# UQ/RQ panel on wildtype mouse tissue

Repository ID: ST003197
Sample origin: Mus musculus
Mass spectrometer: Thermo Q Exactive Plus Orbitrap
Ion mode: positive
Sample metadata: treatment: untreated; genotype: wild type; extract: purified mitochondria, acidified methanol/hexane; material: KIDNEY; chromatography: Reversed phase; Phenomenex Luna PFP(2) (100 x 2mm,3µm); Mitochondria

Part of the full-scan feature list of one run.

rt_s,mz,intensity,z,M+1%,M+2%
603,845.445,6.4e4,-,-,-
604,848.562,1.5e5,-,-,-
604,862.428,5.2e4,-,-,-
604,898.754,5.2e4,-,-,-
604,899.499,4.6e4,-,-,-
604,925.521,1.6e5,1,53,-
604,826.579,1.4e5,1,39,-
604,830.507,1.4e5,-,-,-
604,892.466,6.2e4,1,52,-
604,872.551,5.1e4,-,-,-
604,879.573,4.2e4,-,-,-
604,906.622,1.5e5,-,-,-
604,796.522,1.3e5,1,46,-
604,850.579,8.7e4,-,-,-
604,765.235,5.8e4,-,-,-
604,831.495,4.9e4,-,-,-
604,842.451,4.2e4,-,-,-
604,849.566,9.0e4,-,-,-
604,805.481,8.7e4,-,-,-
604,746.517,7.5e4,-,-,-
604,880.450,4.1e4,-,-,-
604,922.490,4.0e4,-,-,-
604,844.446,1.2e5,-,-,-
604,652.537,6.5e4,-,-,-
604,822.561,5.6e4,1,60,-
604,840.421,9.2e4,-,-,-
604,819.447,8.6e4,1,83,-
604,944.573,8.2e4,-,-,-
604,923.502,6.0e4,-,-,-
604,960.549,6.0e4,-,-,-
604,863.434,4.0e4,-,-,-
604,934.522,7.2e4,1,65,-
604,795.547,5.8e4,-,-,-
604,827.570,4.7e4,-,-,-
604,895.712,4.5e4,-,-,-
604,815.540,7.6e4,-,-,-
604,732.554,4.0e4,-,-,-
605,890.599,4.3e4,-,-,-
605,845.471,5.0e4,-,-,-
605,708.505,7.1e4,1,49,-
605,845.655,4.9e4,-,-,-
605,862.611,4.3e4,-,-,-
605,821.448,5.4e4,-,-,-
605,846.634,3.9e4,-,-,-
605,890.614,5.8e4,-,-,-
605,819.624,5.3e4,-,-,-
605,913.456,5.0e4,-,-,-
605,873.723,4.8e4,-,-,-
605,765.235,6.6e4,-,-,-
606,854.400,8.2e4,-,-,-
606,839.551,5.4e4,-,-,-
606,791.238,5.0e4,-,-,-
606,841.448,4.5e4,-,-,-
606,880.425,6.9e4,-,-,-
606,848.468,6.0e4,-,-,-
606,791.298,4.4e4,-,-,-
606,746.497,8.5e4,-,-,-
606,819.433,6.3e4,-,-,-
606,856.411,5.8e4,-,-,-
606,824.584,1.1e5,-,-,-
606,822.445,4.4e4,-,-,-
607,840.421,7.8e4,-,-,-
607,847.463,5.7e4,-,-,-
607,939.470,5.5e4,-,-,-
607,862.556,5.2e4,-,-,-
607,855.427,4.7e4,-,-,-
607,759.427,4.4e4,-,-,-
607,818.428,1.1e5,-,-,-
607,839.567,5.6e4,-,-,-
607,736.556,4.6e4,-,-,-
607,817.550,4.6e4,-,-,-
607,795.568,6.6e4,-,-,-
607,854.425,7.4e4,-,-,-
607,897.495,4.5e4,-,-,-
607,865.449,4.4e4,-,-,-
607,846.448,6.5e4,-,-,-
607,800.629,7.4e4,-,-,-
607,726.524,4.3e4,-,-,-
607,861.546,1.3e5,-,-,-
607,824.590,8.3e4,-,-,-
607,878.584,6.8e4,-,-,-
607,856.580,5.5e4,-,-,-
607,830.524,5.4e4,-,-,-
607,866.461,4.6e4,-,-,-
608,764.232,1.3e5,-,-,-
608,741.249,6.3e4,-,-,-
608,942.489,6.3e4,-,-,-
608,918.538,4.5e4,-,-,-
608,796.512,7.7e4,-,-,-
608,830.421,6.2e4,-,-,-
608,858.525,7.0e4,-,-,-
608,870.562,4.2e4,-,-,-
608,817.565,7.3e4,-,-,-
608,815.539,7.3e4,-,-,-
608,880.442,5.9e4,-,-,-
608,852.558,4.9e4,-,-,-
608,779.986,5.4e4,-,-,-
608,740.877,5.1e4,-,-,-
608,856.429,6.0e4,-,-,-
608,825.584,4.4e4,-,-,-
608,890.595,6.7e4,-,-,-
609,647.456,8.6e4,-,-,-
609,820.430,6.4e4,-,-,-
609,795.554,7.1e4,-,-,-
609,747.517,4.9e4,-,-,-
609,846.462,5.2e4,-,-,-
609,741.249,6.1e4,-,-,-
609,864.449,5.9e4,-,-,-
609,883.776,4.1e4,-,-,-
609,927.532,4.0e4,-,-,-
609,765.234,6.6e4,-,-,-
609,903.574,6.8e4,-,-,-
609,830.513,4.9e4,-,-,-
609,736.557,4.5e4,-,-,-
609,783.996,5.0e4,-,-,-
609,819.454,4.9e4,-,-,-
609,873.735,4.2e4,-,-,-
610,805.492,7.8e4,-,-,-
610,796.509,8.8e4,-,-,-
610,906.598,5.9e4,-,-,-
610,890.611,5.6e4,-,-,-
610,820.455,5.0e4,-,-,-
610,831.418,4.0e4,-,-,-
610,862.565,4.8e4,-,-,-
610,874.496,4.4e4,-,-,-
610,826.568,3.9e4,-,-,-
610,892.463,4.0e4,-,-,-
610,822.443,4.0e4,-,-,-
610,790.233,9.5e4,1,57,-
610,710.512,8.3e4,-,-,-
610,878.577,6.0e4,-,-,-
610,830.423,5.1e4,-,-,-
610,880.449,4.8e4,-,-,-
610,872.719,7.4e4,-,-,-
610,797.003,5.7e4,-,-,-
610,912.565,4.8e4,-,-,-
610,855.417,4.1e4,-,-,-
611,800.635,7.8e4,-,-,-
611,862.556,4.7e4,-,-,-
611,711.515,3.8e4,-,-,-
611,817.550,7.5e4,-,-,-
611,858.529,5.5e4,-,-,-
611,759.426,5.5e4,-,-,-
611,800.621,8.6e4,-,-,-
611,901.557,5.5e4,-,-,-
611,771.994,9.5e4,-,-,-
611,740.877,5.5e4,-,-,-
611,852.554,4.7e4,-,-,-
611,804.994,4.4e4,-,-,-
611,817.568,7.7e4,-,-,-
611,841.451,4.2e4,-,-,-
611,830.410,4.0e4,-,-,-
612,790.421,1.4e5,-,-,-
612,824.586,7.3e4,-,-,-
612,844.464,6.0e4,-,-,-
612,741.311,5.6e4,-,-,-
612,857.520,4.3e4,-,-,-
612,878.573,6.2e4,-,-,-
612,818.580,5.0e4,-,-,-
612,875.790,4.8e4,-,-,-
612,804.481,1.2e5,-,-,-
612,840.442,6.2e4,-,-,-
612,740.877,5.9e4,-,-,-
612,881.761,4.7e4,-,-,-
612,792.991,6.0e4,-,-,-
612,866.460,5.3e4,-,-,-
612,874.488,5.1e4,-,-,-
612,931.524,3.9e4,-,-,-
612,829.488,7.6e4,-,-,-
612,818.447,5.6e4,-,-,-
612,803.024,4.9e4,-,-,-
612,854.426,4.8e4,-,-,-
612,873.725,4.5e4,-,-,-
612,825.583,4.0e4,-,-,-
612,877.558,6.1e4,-,-,-
612,906.597,6.1e4,-,-,-
613,804.472,9.8e4,-,-,-
613,801.695,8.3e4,-,-,-
613,784.995,1.0e5,-,-,-
613,901.556,5.7e4,-,-,-
613,878.576,5.8e4,-,-,-
613,882.513,5.0e4,-,-,-
613,798.010,4.5e4,-,-,-
613,885.790,3.9e4,-,-,-
613,746.516,7.2e4,-,-,-
613,829.498,5.9e4,-,-,-
613,855.419,3.9e4,-,-,-
613,736.559,5.8e4,-,-,-
613,776.004,3.8e4,-,-,-
613,890.585,5.4e4,-,-,-
613,866.452,4.9e4,-,-,-
613,648.462,4.9e4,-,-,-
613,702.557,4.5e4,-,-,-
614,820.454,5.2e4,-,-,-
614,732.556,4.8e4,-,-,-
614,795.564,1.0e5,-,-,-
614,805.485,8.3e4,-,-,-
614,864.443,4.8e4,-,-,-
614,830.422,5.4e4,-,-,-
614,856.581,5.0e4,-,-,-
